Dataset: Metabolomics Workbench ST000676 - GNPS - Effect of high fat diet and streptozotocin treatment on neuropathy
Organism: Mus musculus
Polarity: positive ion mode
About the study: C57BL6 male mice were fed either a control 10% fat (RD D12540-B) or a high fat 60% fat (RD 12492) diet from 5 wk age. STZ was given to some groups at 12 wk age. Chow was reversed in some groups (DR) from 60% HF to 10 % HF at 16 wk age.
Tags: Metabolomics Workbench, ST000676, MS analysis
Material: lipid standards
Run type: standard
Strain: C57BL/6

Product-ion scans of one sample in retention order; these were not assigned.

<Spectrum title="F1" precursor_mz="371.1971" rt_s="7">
<peak_mz>57.072 59.062 121.099 128.953 129.055 147.061 166.952 259.199 268.978 311.040 354.328 355.208 356.233 371.200</peak_mz>
<rel>0.045 0.747 0.044 0.057 0.170 0.121 0.086 0.032 0.180 0.053 0.075 0.038 0.038 1.000</rel>
</Spectrum>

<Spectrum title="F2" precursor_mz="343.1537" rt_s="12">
<peak_mz>59.062 105.031 163.072 241.986 301.134 302.136</peak_mz>
<rel>0.037 0.024 0.147 0.032 0.139 1.000</rel>
</Spectrum>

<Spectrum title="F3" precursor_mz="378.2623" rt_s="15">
<peak_mz>83.085 88.110 100.109 214.946 255.973 256.959 257.962 261.035 262.042 279.091 279.141 317.998 343.207 361.307</peak_mz>
<rel>0.045 0.033 1.000 0.061 0.257 0.470 0.516 0.056 0.062 0.035 0.047 0.050 0.168 0.093</rel>
</Spectrum>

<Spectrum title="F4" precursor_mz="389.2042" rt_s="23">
<peak_mz>88.113 104.992 186.994 225.052 246.951 262.983 268.997 301.142 307.115 328.970 329.095 344.985 345.018 372.230</peak_mz>
<rel>0.418 0.237 0.301 0.191 0.301 0.341 0.473 0.191 1.000 0.358 0.265 0.613 0.247 0.479</rel>
</Spectrum>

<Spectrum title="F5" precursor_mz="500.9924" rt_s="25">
<peak_mz>104.993 172.978 186.995 223.095 254.983 268.999 336.984 337.001 351.004 396.978 418.991 433.002 440.989 500.996</peak_mz>
<rel>0.187 0.096 0.597 0.087 0.392 1.000 0.071 0.044 0.124 0.043 0.583 0.212 0.100 0.985</rel>
</Spectrum>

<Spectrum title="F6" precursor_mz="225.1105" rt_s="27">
<peak_mz>59.053 73.067 74.070 101.008 104.990 124.022 135.096 149.094 152.105 164.999 183.078 208.155 208.170 225.110</peak_mz>
<rel>0.047 0.060 0.127 0.031 0.031 0.034 0.047 0.025 0.038 0.118 0.083 0.085 0.102 1.000</rel>
</Spectrum>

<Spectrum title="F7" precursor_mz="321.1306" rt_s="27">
<peak_mz>59.061 91.009 104.992 147.045 169.123 231.957 233.039 238.118 239.140 261.045 261.107 262.982 303.179 321.134</peak_mz>
<rel>0.064 0.030 0.043 0.038 0.041 0.063 0.246 0.048 0.121 0.034 0.034 0.167 0.036 1.000</rel>
</Spectrum>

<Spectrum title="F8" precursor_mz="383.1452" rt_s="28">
<peak_mz>301.142 383.145</peak_mz>
<rel>1.000 0.116</rel>
</Spectrum>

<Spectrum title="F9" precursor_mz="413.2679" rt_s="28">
<peak_mz>104.991 105.070 105.080 180.976 262.979 262.990 286.983 300.116 301.124 301.149 330.968 344.986 413.271</peak_mz>
<rel>0.035 0.046 0.009 0.017 0.042 0.014 0.022 0.007 0.022 0.030 0.137 0.092 1.000</rel>
</Spectrum>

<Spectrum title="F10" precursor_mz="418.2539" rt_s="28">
<peak_mz>105.066 121.074 140.099 267.120 336.128 377.129 383.261 383.291 387.177 387.202 401.223 418.254</peak_mz>
<rel>0.068 0.073 0.196 0.162 1.000 0.481 0.259 0.129 0.353 0.065 0.132 0.203</rel>
</Spectrum>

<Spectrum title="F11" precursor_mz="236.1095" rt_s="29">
<peak_mz>98.978 113.058 141.048 158.010 159.065 218.034 218.158 219.089</peak_mz>
<rel>0.478 0.049 0.147 0.214 1.000 0.092 0.137 0.321</rel>
</Spectrum>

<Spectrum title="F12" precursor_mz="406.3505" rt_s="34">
<peak_mz>105.071 106.075 107.077 121.065 122.068 123.070 267.118 268.129 269.132 387.959 388.195 389.188 406.356</peak_mz>
<rel>0.125 0.078 0.021 0.105 0.064 0.020 0.022 0.053 0.047 0.039 0.043 1.000 0.567</rel>
</Spectrum>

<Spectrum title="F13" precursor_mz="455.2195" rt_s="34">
<peak_mz>69.044 101.073 387.183 455.221</peak_mz>
<rel>0.381 0.046 0.194 1.000</rel>
</Spectrum>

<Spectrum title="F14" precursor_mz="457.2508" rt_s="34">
<peak_mz>71.063 397.224 440.276</peak_mz>
<rel>1.000 0.033 0.087</rel>
</Spectrum>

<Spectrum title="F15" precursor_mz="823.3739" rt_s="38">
<peak_mz>409.164 437.193 823.365</peak_mz>
<rel>0.253 1.000 0.415</rel>
</Spectrum>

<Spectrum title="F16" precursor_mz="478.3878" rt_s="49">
<peak_mz>59.063 88.112 135.077 167.992 230.243 256.967 290.028 365.139 377.121 377.192 377.215 392.923 461.262 461.304</peak_mz>
<rel>0.026 1.000 0.030 0.122 0.065 0.055 0.029 0.098 0.033 0.033 0.050 0.034 0.037 0.184</rel>
</Spectrum>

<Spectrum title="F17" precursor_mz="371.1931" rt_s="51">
<peak_mz>59.063 88.117 129.056 147.062 241.190 244.939 246.918 259.195 268.263 268.975 311.038 353.018 354.244 371.198</peak_mz>
<rel>0.879 0.059 0.151 0.056 0.144 0.053 0.053 0.095 0.111 0.204 0.104 0.079 0.064 1.000</rel>
</Spectrum>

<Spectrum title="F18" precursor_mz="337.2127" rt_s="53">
<peak_mz>59.063 216.949 250.140 256.970 279.094</peak_mz>
<rel>1.000 0.022 0.024 0.024 0.044</rel>
</Spectrum>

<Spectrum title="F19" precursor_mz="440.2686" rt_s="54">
<peak_mz>57.075 71.086 71.092 99.011 113.134 117.016 180.981 198.988 311.110 311.130 338.981 379.936 423.233 423.252</peak_mz>
<rel>0.242 0.051 0.167 0.121 0.308 0.132 1.000 0.950 0.450 0.161 0.056 0.238 0.744 0.596</rel>
</Spectrum>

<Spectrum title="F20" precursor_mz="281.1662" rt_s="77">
<peak_mz>94.036 121.030 122.033 123.032 149.022 150.027 151.029 205.089 206.091 207.092 281.168</peak_mz>
<rel>0.022 0.049 0.053 0.042 0.581 0.803 1.000 0.081 0.078 0.228 0.352</rel>
</Spectrum>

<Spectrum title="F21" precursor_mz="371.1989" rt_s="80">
<peak_mz>59.063 129.055 166.950 250.976 259.189 267.003 268.971 268.988 275.288 311.030 326.936 354.270 355.068 371.197</peak_mz>
<rel>0.687 0.156 0.029 0.030 0.031 0.115 0.039 0.032 0.037 0.028 0.081 0.030 0.193 1.000</rel>
</Spectrum>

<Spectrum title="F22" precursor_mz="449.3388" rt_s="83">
<peak_mz>59.063 88.115 171.146 375.214 388.959 389.057 404.969 449.342</peak_mz>
<rel>0.351 0.075 0.070 0.017 0.052 0.035 0.071 1.000</rel>
</Spectrum>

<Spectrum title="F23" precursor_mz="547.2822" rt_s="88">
<peak_mz>59.065 89.066 133.085 177.114 209.120 222.148 404.233 487.034 488.950 528.962 530.375 547.285</peak_mz>
<rel>0.078 0.006 0.007 0.006 0.024 0.013 0.038 0.042 0.009 0.080 0.134 1.000</rel>
</Spectrum>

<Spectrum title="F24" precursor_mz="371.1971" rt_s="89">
<peak_mz>59.063 88.107 111.044 116.081 129.055 147.068 292.937 371.202</peak_mz>
<rel>0.699 0.020 0.056 0.023 0.156 0.039 0.036 1.000</rel>
</Spectrum>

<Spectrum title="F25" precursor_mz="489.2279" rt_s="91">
<peak_mz>105.070 119.054 211.093 249.109 295.190 362.959 366.964 369.165 383.152 429.069 429.244 444.960 472.330 489.228</peak_mz>
<rel>0.165 0.026 0.048 0.023 0.074 0.036 0.046 0.027 0.070 0.039 0.074 0.100 0.083 1.000</rel>
</Spectrum>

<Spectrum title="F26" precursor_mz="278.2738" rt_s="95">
<peak_mz>98.975 149.023 158.012 205.087 218.070 243.134 261.139 261.240</peak_mz>
<rel>0.123 1.000 0.230 0.291 0.029 0.021 0.023 0.076</rel>
</Spectrum>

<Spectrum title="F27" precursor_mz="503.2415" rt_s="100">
<peak_mz>105.071 119.082 119.090 249.108 265.109 292.254 338.971 359.208 360.205 383.162 442.913 484.778 486.346 503.243</peak_mz>
<rel>0.138 0.133 0.073 0.071 0.042 0.096 0.047 0.061 0.073 0.151 0.040 0.056 0.071 1.000</rel>
</Spectrum>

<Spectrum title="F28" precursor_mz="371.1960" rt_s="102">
<peak_mz>59.062 128.956 129.051 133.085 227.128 241.182 259.195 268.986 282.270 311.040 353.059 353.252 354.257 371.196</peak_mz>
<rel>0.680 0.028 0.070 0.028 0.065 0.055 0.030 0.050 0.031 0.092 0.081 0.035 0.046 1.000</rel>
</Spectrum>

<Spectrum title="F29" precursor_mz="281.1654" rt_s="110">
<peak_mz>121.029 122.032 123.031 149.023 150.026 151.028 205.082 206.088 207.091 281.166</peak_mz>
<rel>0.037 0.027 0.033 0.555 0.807 1.000 0.036 0.090 0.219 0.363</rel>
</Spectrum>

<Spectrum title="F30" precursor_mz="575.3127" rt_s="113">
<peak_mz>59.062 149.023 150.028 205.087 206.088 279.157 280.162 296.180 297.166 297.251 451.222 540.328 573.468 575.315</peak_mz>
<rel>0.047 0.077 0.030 0.066 0.038 0.170 0.132 0.013 0.008 0.016 0.010 0.011 0.034 1.000</rel>
</Spectrum>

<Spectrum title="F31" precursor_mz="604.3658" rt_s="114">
<peak_mz>88.115 203.085 214.253 313.277 441.317 452.218 473.281 474.284 517.241 532.344 533.343 569.351 587.408 604.365</peak_mz>
<rel>0.121 0.013 0.013 0.024 0.054 0.019 0.010 0.019 0.020 0.041 0.062 0.072 0.057 1.000</rel>
</Spectrum>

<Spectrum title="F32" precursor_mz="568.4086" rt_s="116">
<peak_mz>184.073 492.346 510.357 568.410</peak_mz>
<rel>0.109 0.064 1.000 0.159</rel>
</Spectrum>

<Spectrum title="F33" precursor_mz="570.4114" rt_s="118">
<peak_mz>104.108 184.073 185.076 186.077 494.352 511.362 512.362 540.321</peak_mz>
<rel>0.022 0.057 0.028 0.020 0.037 0.193 1.000 0.091</rel>
</Spectrum>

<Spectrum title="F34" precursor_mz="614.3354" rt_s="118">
<peak_mz>104.108 336.138 415.248 451.220 473.269 532.338 554.319 614.342</peak_mz>
<rel>0.040 0.024 0.033 0.236 0.314 1.000 0.138 0.875</rel>
</Spectrum>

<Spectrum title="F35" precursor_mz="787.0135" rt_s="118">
<peak_mz>473.264 532.338 533.341 787.015</peak_mz>
<rel>0.217 1.000 0.028 0.352</rel>
</Spectrum>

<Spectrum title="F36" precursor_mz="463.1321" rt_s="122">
<peak_mz>73.047 149.047 207.032 223.063 265.020 267.000 281.052 297.083 341.017 355.071 371.102 430.098 446.121 463.131</peak_mz>
<rel>0.092 0.189 0.446 0.659 0.136 0.297 1.000 0.740 0.077 0.343 0.454 0.099 0.164 0.077</rel>
</Spectrum>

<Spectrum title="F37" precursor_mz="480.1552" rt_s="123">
<peak_mz>149.044 167.053 207.032 223.064 265.018 267.001 281.052 297.083 341.022 355.071 371.104 445.122 463.134 480.159</peak_mz>
<rel>0.118 0.059 0.402 0.781 0.055 0.134 1.000 0.604 0.065 0.351 0.504 0.206 0.663 0.259</rel>
</Spectrum>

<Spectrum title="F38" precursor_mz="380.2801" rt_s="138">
<peak_mz>60.083 102.128 149.027 195.113 251.045 251.057 363.184 363.258 363.320 380.281</peak_mz>
<rel>0.044 1.000 0.021 0.033 0.075 0.151 0.068 0.045 0.125 0.365</rel>
</Spectrum>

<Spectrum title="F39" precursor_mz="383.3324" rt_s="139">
<peak_mz>59.063 81.071 130.934 301.142 301.166 339.015 365.324 383.331</peak_mz>
<rel>0.019 0.018 0.019 0.534 0.027 0.023 0.035 1.000</rel>
</Spectrum>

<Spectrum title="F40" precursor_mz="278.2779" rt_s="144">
<peak_mz>98.976 149.023 158.012 205.086 218.034 218.070 243.123 261.136</peak_mz>
<rel>0.112 1.000 0.293 0.315 0.027 0.023 0.042 0.026</rel>
</Spectrum>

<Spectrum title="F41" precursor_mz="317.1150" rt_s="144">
<peak_mz>59.062 86.104 88.117 95.085 98.977 128.950 256.965 257.027 257.259 258.055 276.076 282.258 300.146 317.115</peak_mz>
<rel>0.030 0.018 0.026 0.025 0.029 0.068 0.424 0.014 0.024 0.014 0.021 0.025 0.011 1.000</rel>
</Spectrum>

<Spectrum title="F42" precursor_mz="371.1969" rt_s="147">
<peak_mz>59.063 101.108 129.057 147.064 241.177 244.920 268.861 268.972 268.985 288.886 330.173 334.844 352.936 353.274</peak_mz>
<rel>1.000 0.051 0.115 0.052 0.045 0.090 0.047 0.201 0.177 0.049 0.039 0.040 0.054 0.041</rel>
</Spectrum>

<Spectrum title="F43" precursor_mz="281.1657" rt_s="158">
<peak_mz>121.027 122.031 123.032 149.023 150.027 151.027 205.084 206.090 207.089 281.165</peak_mz>
<rel>0.028 0.024 0.033 0.504 0.757 1.000 0.054 0.113 0.186 0.295</rel>
</Spectrum>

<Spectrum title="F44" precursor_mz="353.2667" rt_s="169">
<peak_mz>74.096 75.102 127.086 128.952 202.923 221.033 232.921 272.843 286.933 290.933 292.956 335.231 335.338 353.266</peak_mz>
<rel>0.114 0.024 0.023 0.047 0.024 0.014 0.015 0.016 0.022 0.022 0.011 0.018 0.012 1.000</rel>
</Spectrum>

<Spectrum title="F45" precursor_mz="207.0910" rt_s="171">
<peak_mz>119.028 146.919 207.089</peak_mz>
<rel>1.000 0.370 0.879</rel>
</Spectrum>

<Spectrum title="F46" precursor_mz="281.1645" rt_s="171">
<peak_mz>121.026 122.032 123.034 149.023 150.027 151.028 205.086 206.088 207.092 281.166</peak_mz>
<rel>0.037 0.050 0.034 0.546 0.895 1.000 0.061 0.094 0.220 0.365</rel>
</Spectrum>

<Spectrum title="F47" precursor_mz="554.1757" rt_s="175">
<peak_mz>207.032 223.063 266.998 281.051 297.082 341.017 355.071 371.102 445.116 519.139 537.149 554.178</peak_mz>
<rel>0.068 0.196 0.141 0.159 0.050 0.026 0.561 1.000 0.024 0.052 0.120 0.339</rel>
</Spectrum>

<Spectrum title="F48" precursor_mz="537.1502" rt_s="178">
<peak_mz>207.033 223.063 266.990 267.005 281.053 282.047 355.073 371.099 476.847 504.118</peak_mz>
<rel>0.048 0.206 0.054 0.054 0.296 0.093 0.718 1.000 0.024 0.074</rel>
</Spectrum>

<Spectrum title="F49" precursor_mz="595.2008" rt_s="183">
<peak_mz>59.062 301.147 317.114 317.127 317.210 339.981 388.963 446.965 453.061 532.916 535.107 535.169 547.223 595.205</peak_mz>
<rel>0.111 0.008 0.063 0.024 0.067 0.016 0.013 0.014 0.014 0.041 0.036 0.021 0.021 1.000</rel>
</Spectrum>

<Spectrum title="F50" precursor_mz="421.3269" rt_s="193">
<peak_mz>59.068 143.119 171.137 339.192 361.157 362.927 421.332</peak_mz>
<rel>0.043 0.051 0.018 0.026 0.027 0.027 1.000</rel>
</Spectrum>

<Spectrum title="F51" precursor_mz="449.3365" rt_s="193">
<peak_mz>59.063 104.992 315.223 367.279 389.235 389.262 449.341</peak_mz>
<rel>0.500 0.102 0.091 1.000 0.028 0.200 0.894</rel>
</Spectrum>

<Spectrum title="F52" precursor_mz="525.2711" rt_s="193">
<peak_mz>213.004 367.273 391.212 465.250 525.268</peak_mz>
<rel>0.045 0.030 0.211 1.000 0.326</rel>
</Spectrum>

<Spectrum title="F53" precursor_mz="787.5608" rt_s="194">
<peak_mz>309.212 383.247 401.256 401.279 443.269 635.494 653.484 653.512 727.542 787.560</peak_mz>
<rel>0.170 0.046 0.041 0.019 0.640 0.047 0.016 0.066 0.283 1.000</rel>
</Spectrum>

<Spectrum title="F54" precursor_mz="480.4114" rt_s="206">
<peak_mz>57.076 88.113 89.116 90.122 167.995 385.016 414.269 462.257 463.136 463.406 478.871</peak_mz>
<rel>0.023 1.000 0.508 0.063 0.267 0.045 0.047 0.159 0.049 0.118 0.056</rel>
</Spectrum>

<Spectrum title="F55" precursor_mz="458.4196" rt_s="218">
<peak_mz>88.113 133.087 153.018 247.200 315.179 398.296 398.316 417.266 423.300 423.333 441.273 441.316 441.333 458.420</peak_mz>
<rel>0.910 0.041 0.071 0.087 0.185 0.201 0.059 0.040 0.081 0.036 0.062 0.393 0.141 1.000</rel>
</Spectrum>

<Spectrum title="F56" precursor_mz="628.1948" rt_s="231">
<peak_mz>207.033 223.064 241.074 267.000 281.052 297.083 341.018 355.070 371.102 429.089 445.120 593.159 611.170 628.195</peak_mz>
<rel>0.056 0.216 0.032 0.154 0.167 0.067 0.169 0.725 1.000 0.136 0.294 0.101 0.066 0.914</rel>
</Spectrum>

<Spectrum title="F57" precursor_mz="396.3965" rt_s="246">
<peak_mz>59.063 118.086 118.127 158.111 172.043 295.191 335.988 338.172 338.343 351.334 378.128 379.290 379.365 396.393</peak_mz>
<rel>0.673 0.051 0.059 0.027 0.038 0.130 0.033 0.027 0.070 0.047 0.028 0.056 0.032 1.000</rel>
</Spectrum>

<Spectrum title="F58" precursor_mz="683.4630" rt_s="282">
<peak_mz>59.063 293.210 301.144 405.330 413.264 545.304 563.297 579.528 623.068 623.146 623.324 647.310 666.461 683.458</peak_mz>
<rel>0.021 0.058 0.043 0.026 0.084 0.018 0.028 0.037 0.026 0.049 0.133 0.026 0.033 1.000</rel>
</Spectrum>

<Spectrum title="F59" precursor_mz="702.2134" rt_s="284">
<peak_mz>207.032 223.064 266.999 281.051 297.082 315.093 341.019 355.070 371.101 429.088 445.120 519.140 667.178 702.214</peak_mz>
<rel>0.021 0.087 0.060 0.099 0.064 0.023 0.152 0.359 0.435 0.302 0.319 0.028 0.110 1.000</rel>
</Spectrum>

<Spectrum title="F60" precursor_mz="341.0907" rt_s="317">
<peak_mz>59.069 88.078 91.056 102.091 152.063 165.068 228.089 229.050 281.054 281.174 296.962 301.154 339.286 341.094</peak_mz>
<rel>0.012 0.028 0.021 0.025 0.072 0.039 0.011 0.054 0.022 0.013 0.020 0.030 0.014 1.000</rel>
</Spectrum>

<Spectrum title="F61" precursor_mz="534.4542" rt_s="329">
<peak_mz>88.112 185.154 199.171 363.171 419.230 419.256 427.092 439.146 475.283 475.301 517.343 517.372 517.438 534.454</peak_mz>
<rel>0.392 0.020 0.024 0.090 0.071 0.021 0.026 0.026 0.037 0.146 0.179 0.062 0.024 1.000</rel>
</Spectrum>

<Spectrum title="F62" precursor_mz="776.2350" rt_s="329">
<peak_mz>223.064 266.999 281.052 297.082 341.018 355.070 371.100 389.111 429.088 445.120 503.107 519.138 741.199 776.235</peak_mz>
<rel>0.038 0.035 0.102 0.041 0.092 0.255 0.295 0.020 0.134 0.172 0.112 0.043 0.138 1.000</rel>
</Spectrum>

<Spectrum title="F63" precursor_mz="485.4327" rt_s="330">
<peak_mz>59.062 485.436</peak_mz>
<rel>0.330 1.000</rel>
</Spectrum>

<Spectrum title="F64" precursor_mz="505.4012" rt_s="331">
<peak_mz>59.062 59.084 115.086</peak_mz>
<rel>1.000 0.058 0.142</rel>
</Spectrum>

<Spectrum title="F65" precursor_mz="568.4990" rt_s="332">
<peak_mz>88.113 309.167 505.432 551.296 551.345</peak_mz>
<rel>1.000 0.261 0.334 0.524 0.698</rel>
</Spectrum>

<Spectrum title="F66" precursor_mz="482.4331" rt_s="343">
<peak_mz>59.063 165.093 167.108 212.128 264.270 283.172 441.297 447.422 464.376 464.395 464.424 465.398 465.421 482.430</peak_mz>
<rel>0.155 0.012 0.012 0.055 0.053 0.027 0.181 0.061 0.023 0.043 0.035 0.019 0.039 1.000</rel>
</Spectrum>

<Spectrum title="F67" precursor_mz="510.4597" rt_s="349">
<peak_mz>59.060 59.069 59.073 184.076 219.090 452.419 469.325 493.375 510.455</peak_mz>
<rel>0.211 0.119 0.032 0.143 0.125 0.045 0.578 0.468 1.000</rel>
</Spectrum>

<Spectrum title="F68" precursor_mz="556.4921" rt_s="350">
<peak_mz>88.113 132.137 177.108 223.104 269.098 371.224 371.255 521.379 539.416 556.493</peak_mz>
<rel>0.297 0.012 0.032 0.007 0.013 0.052 0.015 0.026 0.033 1.000</rel>
</Spectrum>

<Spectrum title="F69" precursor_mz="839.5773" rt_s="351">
<peak_mz>449.353 579.536 735.300 822.509 822.561 822.605 839.587</peak_mz>
<rel>0.117 1.000 0.023 0.043 0.179 0.037 0.170</rel>
</Spectrum>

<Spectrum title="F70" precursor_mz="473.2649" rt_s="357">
<peak_mz>59.062 88.114 195.067 301.143 385.009 410.860 410.993 413.265 413.294 414.267 456.435 473.270</peak_mz>
<rel>0.178 0.051 0.025 0.051 0.046 0.048 0.048 0.535 0.024 0.021 0.013 1.000</rel>
</Spectrum>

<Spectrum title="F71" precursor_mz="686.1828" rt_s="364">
<peak_mz>207.031 223.063 266.999 279.160 281.051 297.085 341.020 355.071 371.103 373.082 391.285 429.089 669.150 686.184</peak_mz>
<rel>0.023 0.076 0.068 0.029 0.141 0.063 0.027 0.606 0.477 0.049 0.095 0.076 0.028 1.000</rel>
</Spectrum>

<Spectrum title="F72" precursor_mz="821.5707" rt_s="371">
<peak_mz>556.507 680.474 680.507 739.576 821.580</peak_mz>
<rel>0.114 0.047 0.189 1.000 0.986</rel>
</Spectrum>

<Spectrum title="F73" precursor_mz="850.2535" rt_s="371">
<peak_mz>223.063 266.999 281.051 297.082 341.020 355.071 371.101 429.090 445.120 503.108 519.141 577.130 815.215 850.254</peak_mz>
<rel>0.021 0.024 0.058 0.022 0.067 0.249 0.219 0.088 0.123 0.040 0.027 0.019 0.136 1.000</rel>
</Spectrum>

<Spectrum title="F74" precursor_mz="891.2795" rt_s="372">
<peak_mz>59.063 184.071 717.591 829.062 891.274</peak_mz>
<rel>0.037 0.029 0.217 0.005 1.000</rel>
</Spectrum>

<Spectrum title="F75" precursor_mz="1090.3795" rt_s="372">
<peak_mz>664.513 664.589 680.488 680.526 681.491 723.565 723.594 723.614 724.591 724.643 739.574 740.578 740.617 1090.378</peak_mz>
<rel>0.029 0.016 0.077 0.061 0.020 0.016 0.037 0.073 0.098 0.012 0.570 0.187 0.031 1.000</rel>
</Spectrum>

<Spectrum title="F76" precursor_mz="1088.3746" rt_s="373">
<peak_mz>184.076 185.077 717.589 717.613 718.601 719.603 720.642 739.552 739.571 740.563 740.584 740.630 741.567 1088.380</peak_mz>
<rel>0.077 0.077 0.135 0.070 0.309 0.282 0.195 0.066 0.187 0.137 0.099 0.088 0.193 1.000</rel>
</Spectrum>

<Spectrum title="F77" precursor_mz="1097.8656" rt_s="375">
<peak_mz>556.510 680.501 739.574 740.576 1097.868</peak_mz>
<rel>0.063 0.185 1.000 0.069 0.763</rel>
</Spectrum>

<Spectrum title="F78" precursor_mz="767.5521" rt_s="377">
<peak_mz>579.531 580.540 581.543 582.545 767.554</peak_mz>
<rel>0.050 0.307 0.281 0.812 1.000</rel>
</Spectrum>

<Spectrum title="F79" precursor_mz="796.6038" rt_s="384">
<peak_mz>262.050 327.292 579.534 580.543 796.611</peak_mz>
<rel>0.021 0.036 0.693 0.029 1.000</rel>
</Spectrum>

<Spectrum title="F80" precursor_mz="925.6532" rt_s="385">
<peak_mz>130.095 175.118 925.663</peak_mz>
<rel>0.011 0.502 1.000</rel>
</Spectrum>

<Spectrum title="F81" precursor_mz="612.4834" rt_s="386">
<peak_mz>183.137 195.099 251.090 269.102 465.403 477.395 500.255 521.384 539.390 549.450 577.432 577.559 595.442 612.486</peak_mz>
<rel>0.153 0.086 0.108 0.140 0.044 0.095 0.054 0.063 0.243 0.455 0.049 0.035 0.057 1.000</rel>
</Spectrum>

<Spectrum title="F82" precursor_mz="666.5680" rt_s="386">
<peak_mz>71.058 88.113 266.189 371.309 551.501 666.570</peak_mz>
<rel>0.008 0.152 0.012 0.041 0.017 1.000</rel>
</Spectrum>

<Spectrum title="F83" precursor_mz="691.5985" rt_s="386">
<peak_mz>88.113 301.142 413.267 691.601</peak_mz>
<rel>0.040 0.332 1.000 0.453</rel>
</Spectrum>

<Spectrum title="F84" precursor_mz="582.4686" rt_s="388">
<peak_mz>165.094 191.105 211.091 217.078 253.109 253.119 253.132 271.109 295.146 523.394 523.422 547.457 565.454 582.464</peak_mz>
<rel>0.121 0.252 0.068 0.035 0.397 0.094 0.056 0.058 0.162 0.242 0.081 0.110 0.944 1.000</rel>
</Spectrum>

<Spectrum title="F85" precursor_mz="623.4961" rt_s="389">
<peak_mz>59.061 59.067 88.111 528.225 588.451 606.402 606.473 606.506 606.534 623.497</peak_mz>
<rel>0.041 0.022 0.005 0.040 0.056 0.042 0.141 0.269 0.028 1.000</rel>
</Spectrum>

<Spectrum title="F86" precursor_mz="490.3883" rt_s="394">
<peak_mz>83.088 100.111 149.023 219.128 473.226 490.382</peak_mz>
<rel>0.027 0.472 0.091 0.089 0.065 1.000</rel>
</Spectrum>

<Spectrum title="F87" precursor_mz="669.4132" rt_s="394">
<peak_mz>59.062 279.118 413.276 669.417</peak_mz>
<rel>0.037 0.028 0.035 1.000</rel>
</Spectrum>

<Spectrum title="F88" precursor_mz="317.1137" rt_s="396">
<peak_mz>59.061 128.949 196.950 238.872 256.876 256.969 258.256 282.249 317.116</peak_mz>
<rel>0.012 0.046 0.096 0.035 0.027 0.211 0.009 0.009 1.000</rel>
</Spectrum>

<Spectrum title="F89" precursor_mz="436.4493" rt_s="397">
<peak_mz>71.088 88.113 149.025 167.030 217.050 261.152 279.165 354.372 377.131 391.288 419.303 419.325 419.360 436.452</peak_mz>
<rel>0.017 0.016 0.071 0.018 0.024 0.029 0.020 0.219 0.071 0.140 0.025 0.026 0.021 1.000</rel>
</Spectrum>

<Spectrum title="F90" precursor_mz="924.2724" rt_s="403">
<peak_mz>223.062 267.000 281.051 297.083 341.018 355.070 371.102 429.090 445.119 503.109 519.144 651.152 889.234 924.272</peak_mz>
<rel>0.020 0.026 0.057 0.018 0.080 0.237 0.226 0.193 0.157 0.030 0.032 0.014 0.162 1.000</rel>
</Spectrum>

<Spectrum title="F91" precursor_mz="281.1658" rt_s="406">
<peak_mz>122.035 149.024 150.027 151.028 205.084 206.089 207.091 281.165</peak_mz>
<rel>0.028 0.447 0.836 1.000 0.073 0.097 0.190 0.356</rel>
</Spectrum>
